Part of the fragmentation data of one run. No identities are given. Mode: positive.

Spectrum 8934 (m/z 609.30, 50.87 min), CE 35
# s [> 30 %]
550.41, 549.38
# m [5–30 %]
578.36, 577.38
# w [≤ 5 %]
551.41

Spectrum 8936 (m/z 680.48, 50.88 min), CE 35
# s [> 30 %]
663.51, 662.68, 661.66, 539.38
# m [5–30 %]
659.68, 644.58, 635.50, 634.37, 622.37, 620.87, 619.99, 617.65, 617.05, 606.52, 589.22, 581.54, 548.33, 543.55, 506.24, 491.46, 410.17, 403.44, 367.50, 349.30, 311.30, 295.20, 248.29
# w [≤ 5 %]
595.47, 513.46, 497.44, 450.56, 391.40, 389.47, 370.30, 333.32, 315.40

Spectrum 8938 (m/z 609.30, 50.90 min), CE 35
# s [> 30 %]
550.37, 549.40, 547.44
# m [5–30 %]
577.32, 551.32, 548.65

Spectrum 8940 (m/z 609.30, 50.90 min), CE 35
# s [> 30 %]
550.43, 549.43
# m [5–30 %]
578.42, 551.44

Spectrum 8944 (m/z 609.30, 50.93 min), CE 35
# s [> 30 %]
550.36, 549.39, 547.39
# m [5–30 %]
577.47, 551.39, 548.61

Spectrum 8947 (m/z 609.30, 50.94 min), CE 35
# s [> 30 %]
550.40, 549.43
# m [5–30 %]
578.37, 577.35, 551.41, 548.78

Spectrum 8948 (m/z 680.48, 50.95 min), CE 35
# s [> 30 %]
663.51, 662.62, 661.74, 620.32, 539.54
# m [5–30 %]
660.60, 659.45, 648.51, 634.70, 624.12, 623.03, 621.24, 618.04, 617.32, 605.46, 598.47, 587.12, 582.85, 561.37, 534.42, 526.13, 519.61, 511.49, 490.65, 481.16, 451.61, 423.55, 409.52, 402.65, 395.24, 389.29, 367.22, 346.34, 333.39, 331.39, 315.28

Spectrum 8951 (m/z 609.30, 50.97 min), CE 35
# s [> 30 %]
549.39
# m [5–30 %]
577.38, 550.38, 548.64

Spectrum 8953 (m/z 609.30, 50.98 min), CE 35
# s [> 30 %]
550.40, 549.43
# m [5–30 %]
577.41
# w [≤ 5 %]
578.41

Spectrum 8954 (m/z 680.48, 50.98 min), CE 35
# s [> 30 %]
663.49, 662.72, 661.78, 620.57, 539.56
# m [5–30 %]
652.70, 648.50, 646.39, 645.48, 644.43, 636.39, 634.66, 634.03, 627.59, 621.53, 619.42, 617.46, 609.53, 605.65, 597.97, 593.64, 588.38, 576.52, 543.58, 535.95, 529.53, 507.62, 506.45, 488.59, 441.40, 422.43, 389.60, 371.26, 339.55, 333.35, 237.08

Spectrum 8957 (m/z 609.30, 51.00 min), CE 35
# s [> 30 %]
549.43
# m [5–30 %]
577.43, 550.43, 548.57

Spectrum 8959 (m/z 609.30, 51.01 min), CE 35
# s [> 30 %]
550.40, 549.36
# m [5–30 %]
577.36
# w [≤ 5 %]
578.41

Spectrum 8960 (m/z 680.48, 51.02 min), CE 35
# s [> 30 %]
663.50, 662.58, 661.62, 620.41
# m [5–30 %]
648.73, 644.02, 635.37, 622.67, 621.39, 598.49, 566.55, 550.32, 539.50, 536.47, 507.12, 504.86, 502.45, 491.94, 450.54, 447.51, 409.55, 337.45, 333.45, 293.44
# w [≤ 5 %]
626.91, 593.52, 544.64, 537.67, 501.35, 484.20, 482.17, 437.80, 412.32, 367.46, 366.43, 315.34

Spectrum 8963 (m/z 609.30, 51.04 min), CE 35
# s [> 30 %]
549.31
# m [5–30 %]
550.44
# w [≤ 5 %]
577.43

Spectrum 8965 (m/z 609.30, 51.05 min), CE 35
# s [> 30 %]
550.35, 549.33
# m [5–30 %]
578.33, 577.43, 551.44

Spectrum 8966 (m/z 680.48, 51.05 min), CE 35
# s [> 30 %]
663.18, 662.20, 620.37
# m [5–30 %]
661.12, 646.84, 644.67, 634.85, 617.33, 596.89, 577.32, 539.61, 538.83, 423.47, 389.48, 371.48
# w [≤ 5 %]
648.06, 635.55, 621.29, 598.67, 598.00, 566.34, 543.64, 392.54, 383.83, 331.34, 279.23

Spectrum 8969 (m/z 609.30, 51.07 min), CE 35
# s [> 30 %]
549.45
# m [5–30 %]
577.36, 550.40, 548.59

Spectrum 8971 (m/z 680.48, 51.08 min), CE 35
# s [> 30 %]
663.32, 662.48, 620.46
# m [5–30 %]
661.46, 645.36, 644.65, 635.09, 616.99, 606.54, 598.46, 539.57, 489.39, 442.37, 423.46, 417.78, 407.02, 389.50, 371.31
# w [≤ 5 %]
643.47, 623.65, 618.64, 507.63, 451.97, 422.64, 379.25, 370.48, 363.29

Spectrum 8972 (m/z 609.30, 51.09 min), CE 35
# s [> 30 %]
550.40, 549.40
# m [5–30 %]
578.38, 577.44, 551.34

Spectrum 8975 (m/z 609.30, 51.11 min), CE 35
# s [> 30 %]
549.43
# m [5–30 %]
577.42, 550.44, 548.59

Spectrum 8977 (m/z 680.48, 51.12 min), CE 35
# s [> 30 %]
663.44, 662.55, 661.63, 620.47
# m [5–30 %]
661.03, 645.70, 644.94, 634.43, 624.58, 619.81, 617.46, 616.71, 598.59, 569.56, 567.62, 566.74, 563.31, 547.79, 539.56, 538.95, 500.59, 474.20, 427.93, 414.85, 406.78, 389.42, 386.36, 371.29, 235.22
# w [≤ 5 %]
625.31, 594.25, 533.56, 508.10, 463.71, 318.11, 295.51

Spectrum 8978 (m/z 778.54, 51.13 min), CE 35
# s [> 30 %]
760.52, 759.80, 733.58, 637.29, 614.53, 610.47, 599.60, 522.49, 521.62, 500.41, 497.34
# m [5–30 %]
761.33, 734.39, 722.52, 716.70, 715.86, 693.48, 691.55, 648.55, 636.46, 634.64, 622.64, 617.48, 615.53, 609.54, 581.46, 552.08, 518.50, 498.38, 492.56, 482.01, 434.98, 416.69, 409.69, 405.89, 293.40

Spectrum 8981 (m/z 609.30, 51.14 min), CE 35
# s [> 30 %]
549.40
# m [5–30 %]
577.38, 550.38, 548.58

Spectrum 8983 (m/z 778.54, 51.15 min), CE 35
# s [> 30 %]
760.57, 733.61, 636.82, 616.65, 599.53, 522.43
# m [5–30 %]
743.20, 735.57, 717.64, 703.81, 679.28, 665.06, 663.64, 637.61, 617.49, 614.61, 610.42, 598.61, 595.55, 590.52, 577.47, 566.50, 563.58, 562.59, 521.39, 517.72, 500.78, 498.46, 432.31, 431.55, 427.47, 353.45, 351.32, 333.19, 322.14, 272.46

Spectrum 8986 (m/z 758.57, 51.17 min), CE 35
# s [> 30 %]
740.49, 739.64, 738.94, 721.72, 594.50, 576.61, 505.53, 502.54, 500.70, 479.10
# m [5–30 %]
741.57, 723.49, 722.62, 712.42, 623.23, 616.54, 600.65, 599.52, 596.71, 578.44, 571.65, 570.27, 503.54, 493.62, 483.70, 481.34, 461.11, 443.51, 442.76, 421.47, 405.27, 397.79, 369.28, 335.54, 275.29, 245.32

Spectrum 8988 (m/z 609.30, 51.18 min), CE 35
# s [> 30 %]
549.33
# m [5–30 %]
550.42
# w [≤ 5 %]
577.44

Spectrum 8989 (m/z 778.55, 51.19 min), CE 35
# s [> 30 %]
760.77, 760.08, 746.27, 733.78, 637.60, 610.57, 599.45, 522.44, 521.30, 497.63
# m [5–30 %]
735.53, 704.16, 700.77, 697.61, 678.69, 661.36, 660.73, 648.69, 646.87, 614.71, 609.46, 606.63, 605.98, 595.25, 518.30, 507.40, 480.72, 479.57, 476.63, 475.25, 457.69, 419.34, 370.86, 368.49, 313.21, 265.16

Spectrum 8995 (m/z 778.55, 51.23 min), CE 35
# s [> 30 %]
760.54, 759.71, 743.01, 733.57, 704.86, 599.47
# m [5–30 %]
758.18, 746.62, 719.21, 718.43, 693.77, 689.48, 687.60, 675.82, 660.46, 637.42, 635.81, 617.36, 616.10, 614.80, 612.48, 610.48, 589.63, 532.50, 525.58, 522.24, 521.27, 500.57, 497.65, 482.42, 481.07, 475.51, 397.61, 369.53, 269.26, 239.19

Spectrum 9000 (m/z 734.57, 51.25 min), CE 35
# s [> 30 %]
621.52, 572.58
# m [5–30 %]
716.45, 622.62, 571.70
# w [≤ 5 %]
715.66, 554.58

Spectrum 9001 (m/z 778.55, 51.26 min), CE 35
# s [> 30 %]
760.19, 743.25, 733.55, 637.40, 599.62
# m [5–30 %]
761.63, 760.79, 759.26, 747.94, 700.74, 691.41, 685.89, 650.63, 649.97, 634.51, 624.86, 612.53, 610.49, 604.67, 585.25, 581.54, 576.39, 542.40, 525.74, 521.47, 518.41, 511.35, 500.11, 498.18, 497.48, 495.19, 483.52, 479.30, 391.33, 323.02, 237.30

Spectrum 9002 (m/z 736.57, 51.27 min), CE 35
# s [> 30 %]
574.52, 573.53
# m [5–30 %]
718.64, 717.54, 689.79, 623.49, 595.63, 572.58
# w [≤ 5 %]
693.15, 571.74, 554.62

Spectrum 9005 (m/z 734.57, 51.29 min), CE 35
# s [> 30 %]
621.51, 572.50
# m [5–30 %]
622.56, 571.59, 554.51

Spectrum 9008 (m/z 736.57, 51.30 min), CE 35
# s [> 30 %]
574.51, 573.63, 572.61
# m [5–30 %]
717.43, 689.59, 623.64, 554.63
# w [≤ 5 %]
595.52

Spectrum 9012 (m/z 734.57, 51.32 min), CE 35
# s [> 30 %]
572.49
# m [5–30 %]
715.50, 622.61, 621.51, 571.65, 570.55, 554.67

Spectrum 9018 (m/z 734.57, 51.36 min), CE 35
# s [> 30 %]
572.49
# m [5–30 %]
622.55, 621.48, 571.68, 570.75, 554.61

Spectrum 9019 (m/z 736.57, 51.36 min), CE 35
# s [> 30 %]
574.51, 573.51
# m [5–30 %]
595.50, 572.40, 554.55
# w [≤ 5 %]
718.61, 717.63, 693.49, 623.44, 556.69

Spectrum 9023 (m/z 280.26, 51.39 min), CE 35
# s [> 30 %]
264.24, 246.23
# m [5–30 %]
263.52

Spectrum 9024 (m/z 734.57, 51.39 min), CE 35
# s [> 30 %]
572.51, 571.82
# m [5–30 %]
622.56, 621.51, 554.54

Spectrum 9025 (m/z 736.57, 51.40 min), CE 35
# s [> 30 %]
574.54, 573.46
# m [5–30 %]
717.54, 623.55, 572.48, 554.45
# w [≤ 5 %]
595.63

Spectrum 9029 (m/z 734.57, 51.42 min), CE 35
# s [> 30 %]
621.47, 572.53, 571.90
# m [5–30 %]
715.65, 622.56, 570.47, 554.59
# w [≤ 5 %]
716.56

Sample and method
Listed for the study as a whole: Medicago truncatula, blank sample
Mass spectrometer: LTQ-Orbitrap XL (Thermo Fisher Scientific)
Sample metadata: treatment: 18O-labeled; organism: Medicago truncatula; tissue: shoot; cultivar: Jemalong A17
Project: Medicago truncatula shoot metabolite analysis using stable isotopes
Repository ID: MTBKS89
